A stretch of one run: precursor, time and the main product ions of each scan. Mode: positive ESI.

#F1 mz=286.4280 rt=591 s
mz,intensity
101.061,88
114.009,42
125.098,43
145.877,44
148.053,45
163.150,48
187.164,44
190.841,44
196.975,55
201.185,48
202.190,43
211.203,53
220.929,68
227.180,44
233.899,60
241.207,48
243.878,51
247.227,48
269.305,51
272.960,42
284.291,100
284.325,92

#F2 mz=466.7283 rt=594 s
mz,intensity
158.960,35
164.117,29
184.900,31
214.259,26
226.951,35
242.285,100
243.284,29
260.012,28
271.242,33
309.139,37
320.863,33
329.233,33
368.754,32
398.994,26
402.810,28
422.948,29
426.142,28
431.511,30
443.535,28
450.789,33
455.058,27
461.191,28

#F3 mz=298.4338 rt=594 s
mz,intensity
84.994,38
139.145,34
184.889,100
185.886,36
195.993,37
247.004,39
255.902,56
290.850,39

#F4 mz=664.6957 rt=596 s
mz,intensity
221.144,15
255.896,14
282.894,15
311.288,15
333.173,14
376.950,14
413.269,14
422.235,17
449.284,100
450.287,22
475.300,57
475.367,14
476.306,22
477.311,19
492.223,22
549.252,14
549.292,21
566.282,16
575.270,15
593.271,18
605.420,22
662.464,16

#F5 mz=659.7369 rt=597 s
mz,intensity
184.877,12
216.140,100
217.142,21
226.089,12
226.953,27
252.873,14
279.161,13
355.201,16
361.272,12
388.860,16
449.287,60
459.202,13
472.918,15
475.299,22
507.326,12
522.811,15
524.823,21
578.293,13
599.427,12
613.860,12
643.433,16
657.420,17

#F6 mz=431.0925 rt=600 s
mz,intensity
135.050,6
140.065,7
158.960,19
226.949,100
227.963,7
294.934,8
295.207,7
311.298,7
315.218,7
317.132,7
353.172,7
362.928,7
369.305,7
391.159,6
411.361,6
428.236,7
428.312,6
428.361,9
428.722,7
429.238,18
429.312,10
429.385,8

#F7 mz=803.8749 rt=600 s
mz,intensity
154.885,7
158.960,12
226.946,10
287.163,10
288.916,9
390.293,8
404.914,7
411.289,8
413.263,100
414.270,23
416.284,8
430.918,12
431.966,7
499.909,8
566.887,11
604.930,8
630.322,8
632.492,8
646.354,9
683.447,8
719.380,9
801.513,13

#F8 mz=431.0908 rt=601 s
mz,intensity
50.939,7
114.088,7
146.115,6
158.961,40
160.969,8
184.884,7
189.120,7
226.949,100
227.951,19
228.964,6
236.155,7
252.876,7
267.265,7
297.235,6
318.160,7
362.926,6
363.132,7
385.794,8
388.848,7
410.362,8
428.730,10
429.352,19

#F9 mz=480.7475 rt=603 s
mz,intensity
167.064,26
172.115,85
179.179,29
183.100,34
192.234,27
226.947,48
256.263,34
261.259,32
284.080,30
346.973,35
347.099,31
357.309,37
413.271,100
428.306,28
429.441,45
432.906,34
437.368,26
440.052,30
441.987,37
452.240,28
461.734,28
478.495,26

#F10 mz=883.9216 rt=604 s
mz,intensity
214.154,27
226.947,100
228.146,24
271.111,30
299.145,32
315.139,27
321.245,25
343.173,47
359.222,34
362.930,50
403.240,32
410.478,23
430.907,30
494.563,97
495.299,45
495.567,53
549.330,28
710.421,25
752.479,61
753.485,50
881.492,24
881.580,43

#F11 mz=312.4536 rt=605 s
mz,intensity
119.083,98
186.182,100
266.950,78
270.270,82
306.093,94

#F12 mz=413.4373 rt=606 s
mz,intensity
140.147,16
171.004,16
177.168,18
179.176,16
189.014,34
203.132,16
233.123,16
249.085,17
252.293,18
260.948,23
287.221,17
301.137,66
302.141,16
371.162,36
373.173,16
392.892,17
396.363,16
410.474,100
411.306,22
411.348,25
411.402,19
411.474,81

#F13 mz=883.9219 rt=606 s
mz,intensity
183.097,8
209.195,8
218.921,9
226.953,15
256.115,8
390.195,9
403.254,8
410.476,13
411.474,11
413.263,27
414.270,19
492.542,10
494.565,100
495.295,99
495.565,32
496.305,19
566.809,9
669.201,9
752.475,16
753.482,11
794.686,8
881.613,15

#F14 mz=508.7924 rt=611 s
mz,intensity
109.067,48
164.103,41
172.134,39
221.103,37
226.955,100
242.281,38
249.181,36
256.273,42
268.824,36
270.340,36
270.847,37
343.835,63
361.340,45
374.895,46
391.850,47
392.327,41
404.384,48
413.288,39
442.889,43
489.820,49
505.415,37
506.268,41

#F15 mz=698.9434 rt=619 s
mz,intensity
205.123,5
206.874,5
223.824,4
226.951,16
242.919,4
295.252,4
299.084,5
324.134,4
339.652,4
358.171,4
360.322,100
361.325,34
362.325,6
362.928,7
363.332,6
430.910,9
495.290,4
510.335,4
516.340,5
551.233,5
566.888,12
634.883,8

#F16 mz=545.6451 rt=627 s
mz,intensity
73.962,44
135.080,36
156.081,46
172.844,40
200.952,42
226.947,37
240.262,35
283.206,36
306.880,56
334.188,35
352.175,37
388.853,41
406.318,38
419.282,41
421.261,43
448.850,50
481.378,46
502.504,36
503.557,41
538.062,41
541.110,35
543.406,100

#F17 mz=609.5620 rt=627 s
mz,intensity
134.997,78
147.118,78
158.966,63
200.951,75
226.951,66
236.150,70
249.165,84
269.166,79
324.933,63
336.927,61
368.339,75
384.330,70
417.805,63
445.294,76
451.252,64
472.913,64
500.899,78
501.322,67
503.262,76
544.485,63
564.657,66
577.376,100

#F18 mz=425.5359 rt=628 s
mz,intensity
137.127,48
146.067,48
187.210,43
199.154,51
201.158,47
211.157,54
228.267,48
277.081,100
341.204,47
343.185,46
367.213,45
369.305,37
382.826,37
383.355,37
385.185,40
385.290,51
423.193,56
423.259,52

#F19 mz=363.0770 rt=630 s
mz,intensity
107.962,7
108.109,8
149.013,9
158.961,81
160.976,9
162.049,6
184.197,7
205.097,9
226.949,100
235.988,6
252.871,6
263.124,6
269.188,6
273.133,8
297.269,7
297.983,6
319.856,7
360.325,29
361.164,7
361.196,12
361.239,11
361.324,10

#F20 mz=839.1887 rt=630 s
mz,intensity
158.963,12
226.949,100
227.245,9
227.944,8
255.060,8
273.183,7
294.942,12
329.006,8
349.130,8
363.326,8
430.914,17
498.903,17
534.409,9
561.116,8
564.940,9
565.139,8
566.887,15
596.324,8
631.378,8
634.878,16
702.861,17
837.568,10

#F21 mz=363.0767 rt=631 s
mz,intensity
90.974,13
146.122,7
149.023,8
158.962,42
159.966,14
201.983,6
214.026,9
217.120,6
226.950,100
227.951,9
251.093,7
252.874,6
265.178,7
270.879,7
294.213,6
305.188,6
308.028,8
320.059,7
325.202,7
360.323,43
361.239,18
361.322,23

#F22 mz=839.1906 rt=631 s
mz,intensity
158.968,11
226.950,100
228.952,10
242.922,10
260.908,13
326.143,13
363.910,9
430.905,24
493.122,10
496.876,10
498.910,16
566.886,35
592.816,9
634.870,24
679.542,9
698.491,9
702.869,20
725.505,10
770.849,21
772.855,9
822.507,9
837.558,21

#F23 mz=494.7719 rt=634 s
mz,intensity
158.962,3
226.948,18
242.280,3
270.241,32
271.245,10
294.943,3
298.273,3
334.998,2
362.920,8
430.910,2
492.249,2
492.401,100
492.555,4

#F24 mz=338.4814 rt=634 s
mz,intensity
107.087,47
111.089,37
125.107,41
135.123,38
155.175,35
156.135,36
158.892,46
170.146,50
177.164,39
181.163,51
184.167,39
208.918,42
225.201,39
236.997,41
241.225,41
254.247,48
269.116,42
296.288,42
297.323,39
303.297,57
321.316,100
331.703,36

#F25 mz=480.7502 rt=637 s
mz,intensity
78.948,67
206.888,76
226.943,76
227.035,65
230.240,74
243.937,60
254.276,79
258.292,65
271.000,65
271.318,93
274.170,64
311.930,62
326.017,67
331.399,69
349.271,71
379.314,62
426.923,90
441.290,62
445.802,98
460.461,100
478.060,62
478.360,60

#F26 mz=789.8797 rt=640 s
mz,intensity
197.077,45
226.950,43
241.098,42
257.103,24
285.128,52
316.198,24
325.195,29
329.157,58
330.160,34
343.172,23
343.221,30
359.221,49
362.928,55
387.250,30
388.244,23
431.284,50
475.304,33
547.325,100
548.311,32
576.364,23
617.384,25
659.410,25

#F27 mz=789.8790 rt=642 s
mz,intensity
158.961,28
197.073,31
213.076,32
226.951,81
229.151,28
241.100,30
329.156,100
373.232,33
387.249,42
403.245,27
430.915,45
475.305,36
515.894,35
547.328,40
548.327,29
561.339,26
566.879,26
589.382,26
702.850,32
770.856,27
771.531,31
786.053,27

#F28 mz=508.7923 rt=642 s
mz,intensity
90.970,50
123.107,47
139.073,43
173.066,61
226.953,100
259.115,45
266.287,44
268.295,48
284.327,44
306.892,82
327.351,52
377.290,49
425.441,47
428.850,44
441.531,45
469.381,57
480.495,57
489.796,60
505.420,52
506.568,45
507.206,43
507.262,50

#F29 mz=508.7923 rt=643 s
mz,intensity
143.129,46
184.884,49
206.096,42
226.950,86
237.007,42
256.265,43
257.270,43
285.333,40
306.903,41
308.259,41
309.297,46
317.235,47
363.287,56
371.170,58
406.896,40
439.144,100
441.313,61
442.306,53
442.858,49
492.572,65
500.351,50
506.566,59

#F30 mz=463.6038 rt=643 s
mz,intensity
74.099,32
122.101,35
158.960,100
205.157,31
214.254,31
226.950,53
227.948,34
228.911,31
228.950,37
242.291,44
352.790,28
377.990,28
385.170,28
461.064,28
461.402,27
461.979,28

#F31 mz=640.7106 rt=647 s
mz,intensity
225.044,55
226.947,80
227.951,55
272.191,62
283.310,58
312.290,53
333.214,55
357.238,62
364.940,52
398.288,56
430.914,52
430.968,57
442.863,56
498.905,57
507.128,100
597.132,76
606.903,53
611.243,63
617.037,55
637.968,95
638.472,60
638.959,62

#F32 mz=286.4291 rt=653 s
mz,intensity
111.115,17
133.979,18
150.930,20
157.821,21
173.050,17
179.872,16
207.099,17
216.925,32
217.044,24
229.962,17
231.882,22
238.990,17
243.884,31
245.147,19
245.874,18
253.093,23
262.895,18
263.890,18
284.056,18
284.189,19
284.297,100
284.330,21

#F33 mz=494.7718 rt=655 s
mz,intensity
156.918,6
158.965,9
226.951,100
242.287,6
270.246,7
270.311,12
280.902,6
290.841,6
294.931,13
350.023,5
362.924,26
413.731,6
430.905,11
433.967,7
452.477,11
453.790,6
456.155,5
489.801,7
491.334,6
491.391,9
492.403,11
492.557,18

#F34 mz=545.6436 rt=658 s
mz,intensity
112.044,49
117.089,47
137.055,48
183.056,49
200.954,61
226.954,100
242.971,55
259.018,47
319.136,50
333.166,55
343.195,53
357.210,50
362.944,51
402.259,46
407.082,52
409.128,46
412.904,51
416.308,46
423.300,46
542.375,99
542.835,47
543.368,61

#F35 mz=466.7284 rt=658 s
mz,intensity
181.083,46
182.089,54
210.148,56
226.952,87
239.143,45
242.280,100
286.809,60
362.921,52
366.407,49
389.860,45
396.295,52
423.746,55
464.449,55
464.508,49

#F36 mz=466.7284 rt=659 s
mz,intensity
95.868,45
158.962,36
182.078,100
182.893,37
184.890,39
226.950,80
240.142,38
252.865,34
259.080,37
265.961,73
270.329,37
298.998,36
320.216,36
349.242,36
352.801,67
387.477,57
401.283,45
403.171,38
410.338,35
431.425,44
464.252,35
464.499,41

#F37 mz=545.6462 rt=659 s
mz,intensity
155.066,86
155.103,61
171.064,70
184.890,65
226.947,100
253.096,74
290.156,80
291.221,65
293.139,62
321.870,55
362.935,57
404.082,61
406.951,72
420.275,59
421.265,57
459.885,58
477.708,64
504.932,59
508.197,81
530.537,59
542.413,77
543.400,88

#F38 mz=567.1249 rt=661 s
mz,intensity
90.980,10
94.094,7
158.962,54
226.913,9
226.951,100
269.293,7
280.897,9
285.195,8
294.938,14
295.160,8
333.337,9
359.317,7
362.926,60
364.926,8
430.916,33
462.433,7
501.375,7
533.380,9
536.279,9
564.648,12
565.381,8
565.468,11

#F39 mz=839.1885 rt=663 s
mz,intensity
158.962,13
226.950,100
228.956,13
230.922,9
242.931,7
294.935,7
299.975,7
344.184,7
362.929,13
388.849,8
430.914,19
467.279,7
467.537,7
495.572,7
541.821,7
566.886,31
634.874,7
664.417,8
702.863,18
747.862,9
837.562,9
837.608,10

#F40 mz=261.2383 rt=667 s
mz,intensity
188.975,34
190.986,48
232.136,49
234.069,41
258.292,46
259.029,100
259.126,44
259.276,48

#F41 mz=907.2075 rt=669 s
mz,intensity
158.957,11
200.954,12
226.949,100
227.949,12
362.917,20
430.909,25
434.898,10
452.518,13
494.553,10
498.902,25
524.823,12
566.878,22
623.958,12
634.875,22
702.859,18
703.871,13
770.839,32
771.840,14
903.423,82
903.552,12
904.424,73
905.430,39

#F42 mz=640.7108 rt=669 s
mz,intensity
137.057,25
158.995,21
160.971,21
226.950,100
265.952,22
301.211,22
333.245,26
341.299,23
371.168,23
377.227,23
403.109,21
430.913,28
430.949,22
431.920,22
437.155,33
474.814,23
498.899,24
556.382,24
576.848,21
597.922,23
606.374,23
638.448,27

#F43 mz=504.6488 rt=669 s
mz,intensity
227.944,32
242.930,33
253.191,34
276.160,34
291.162,40
315.136,33
320.859,55
333.903,35
334.297,43
371.163,34
374.305,49
388.849,100
414.774,34
417.823,39
430.891,34
437.353,41
441.128,33
458.383,33
468.341,33
493.363,43
502.398,43
502.494,43

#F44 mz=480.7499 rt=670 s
mz,intensity
76.957,66
78.064,64
198.954,54
228.221,45
228.278,46
230.977,61
242.282,100
254.300,59
270.336,66
289.230,50
372.170,60
380.383,53
388.236,66
401.732,54
420.888,55
437.434,55
441.290,76
442.287,49
458.281,53
478.320,63
478.725,76
480.756,46

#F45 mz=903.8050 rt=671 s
mz,intensity
145.100,9
158.959,20
199.980,8
226.950,100
227.953,8
341.212,9
362.924,39
378.207,9
430.843,10
430.914,42
441.296,9
498.899,14
566.887,33
612.936,8
634.870,31
702.868,18
703.875,11
719.852,11
770.845,45
838.849,24
846.778,9
901.573,8

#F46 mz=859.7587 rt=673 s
mz,intensity
158.955,29
163.029,29
197.160,41
226.950,100
273.704,40
292.960,36
330.214,34
336.922,29
362.922,29
385.788,35
418.213,34
454.242,29
477.275,29
495.559,29
523.548,29
583.867,29
618.744,35
622.834,30
639.742,32
669.477,38
780.511,32
817.024,29

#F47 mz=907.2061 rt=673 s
mz,intensity
156.980,9
158.961,19
173.103,8
226.950,100
227.954,8
362.924,34
430.915,13
498.902,15
509.159,9
566.885,21
634.879,13
669.462,8
702.854,22
765.601,8
770.846,24
824.258,11
838.844,9
886.210,8
903.422,39
904.437,23
904.549,11
905.427,18

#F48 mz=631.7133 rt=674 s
mz,intensity
117.096,9
158.964,36
176.104,8
185.136,9
226.951,84
244.065,8
258.946,8
263.124,14
272.198,9
294.939,9
349.236,8
357.145,8
362.926,100
430.916,50
482.309,8
498.303,8
498.902,26
529.839,8
566.889,8
583.471,8
628.430,9
629.496,13

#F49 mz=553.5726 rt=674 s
mz,intensity
216.919,3
226.946,3
352.897,3
420.892,3
430.914,3
441.214,4
497.282,100
497.354,3
498.284,28
499.287,11
550.628,3
551.358,5
551.630,3

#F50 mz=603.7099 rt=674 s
mz,intensity
158.961,73
172.092,45
184.112,48
201.167,48
214.149,36
226.949,100
235.152,39
249.148,80
297.192,46
315.193,58
347.217,59
372.169,41
385.061,42
430.921,49
431.923,39
467.191,42
468.836,41
469.931,37
554.538,46
571.426,46
585.453,37
601.453,50

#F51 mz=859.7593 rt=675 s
mz,intensity
158.966,100
183.063,45
205.124,35
219.128,40
229.128,36
302.183,34
320.858,44
362.920,39
389.156,38
406.852,38
430.921,39
430.958,34
456.833,56
692.438,37
719.763,35
753.739,35
796.767,44
804.238,35
813.496,51
826.785,45
856.124,37
856.479,39

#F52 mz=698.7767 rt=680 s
mz,intensity
120.086,8
158.963,26
159.968,8
216.931,7
226.950,63
362.925,32
363.014,6
363.917,6
430.914,100
431.914,6
460.252,6
467.365,8
483.277,6
494.554,7
498.899,25
554.376,7
566.889,22
627.568,8
634.868,8
645.050,7
669.436,8
696.648,8

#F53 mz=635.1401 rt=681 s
mz,intensity
134.999,9
158.962,62
159.970,9
226.949,100
227.948,12
230.008,10
230.935,9
244.933,9
247.133,9
329.212,9
362.925,67
363.937,13
430.914,62
498.897,24
523.609,10
566.898,17
599.355,9
609.423,9
630.478,12
631.456,22
632.443,14
633.433,34

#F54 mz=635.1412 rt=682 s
mz,intensity
158.963,48
160.962,9
165.835,9
174.003,9
197.154,10
226.951,100
227.959,13
244.921,9
283.267,8
294.935,16
362.926,90
363.925,12
364.933,15
430.915,74
438.194,10
498.897,31
537.571,8
550.572,9
563.345,9
631.438,14
632.495,9
633.466,16

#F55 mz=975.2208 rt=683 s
mz,intensity
158.963,18
223.875,7
226.950,100
227.951,7
243.938,7
294.936,11
362.927,42
387.255,8
423.257,7
430.920,27
494.568,10
498.902,8
563.449,7
566.898,8
625.887,7
702.862,16
770.853,12
773.085,7
838.832,13
867.807,7
906.834,9
972.551,8

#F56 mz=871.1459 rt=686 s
mz,intensity
90.976,10
135.003,10
158.962,19
226.949,100
227.959,11
269.959,12
294.935,16
344.213,11
362.925,23
396.398,10
402.148,11
430.909,60
447.896,10
464.865,10
495.563,14
498.897,29
504.292,11
566.890,38
634.875,13
702.876,23
736.822,11
838.844,16

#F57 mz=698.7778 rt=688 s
mz,intensity
158.962,39
226.948,100
228.949,9
294.944,9
302.202,10
362.922,18
383.331,9
424.152,9
430.912,41
441.338,11
498.899,16
535.176,12
566.888,26
567.905,9
634.873,11
650.473,10
669.458,15
669.499,10
695.442,9
696.518,9
696.630,11
697.008,10

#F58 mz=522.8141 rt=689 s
mz,intensity
158.970,5
159.108,4
200.867,5
252.868,5
254.248,4
268.010,4
270.240,42
270.315,8
271.238,9
272.250,8
298.271,59
299.010,4
299.273,13
300.275,5
321.862,4
326.307,10
476.929,4
479.322,4
519.354,4
520.431,100
520.570,4
520.751,5

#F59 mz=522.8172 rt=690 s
mz,intensity
184.890,3
226.947,5
242.213,3
243.217,2
268.310,2
270.242,22
270.314,7
271.248,4
281.005,2
296.836,2
298.272,21
299.277,8
327.303,3
330.861,3
388.850,4
407.773,2
453.173,3
519.560,2
520.434,100
520.534,4
520.576,6

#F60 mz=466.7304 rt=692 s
mz,intensity
90.981,27
119.084,29
145.142,26
158.972,33
159.965,29
179.075,43
226.948,100
251.253,26
265.960,48
267.912,30
270.311,26
294.939,41
353.805,28
362.914,26
399.243,38
430.964,30
446.960,26
452.458,26
454.323,26
464.396,45
464.517,78
464.769,38

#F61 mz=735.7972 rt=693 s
mz,intensity
158.961,12
216.920,10
226.948,100
228.955,10
244.082,10
292.957,11
336.160,10
362.928,25
363.935,17
425.870,10
430.912,65
461.313,11
498.887,17
498.915,23
548.389,9
549.400,13
598.860,9
619.387,11
664.990,9
698.485,16
702.880,10
732.816,12

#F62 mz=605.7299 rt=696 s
mz,intensity
125.997,45
192.115,46
202.900,41
226.953,100
249.142,83
250.149,50
268.865,78
268.963,47
279.228,40
284.282,47
317.203,65
318.221,45
337.173,40
349.231,91
362.117,46
362.928,41
373.843,45
405.163,44
508.534,50
562.493,46
602.565,41
603.440,98

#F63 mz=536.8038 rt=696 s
mz,intensity
158.968,42
194.184,34
224.235,34
226.952,61
227.954,40
245.076,38
254.286,36
282.312,31
284.290,100
292.343,31
336.926,41
368.273,31
372.156,33
453.786,56
454.788,32
465.789,31
466.833,32
500.062,34
521.605,31
533.793,36
533.841,34
534.851,32

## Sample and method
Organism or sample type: Cyanobacteria
Acquired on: maXis
Preparation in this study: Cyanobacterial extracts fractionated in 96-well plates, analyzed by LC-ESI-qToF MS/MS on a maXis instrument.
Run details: method: LC-ESI-qToF MS/MS, maXis
Data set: Cyanobacteria
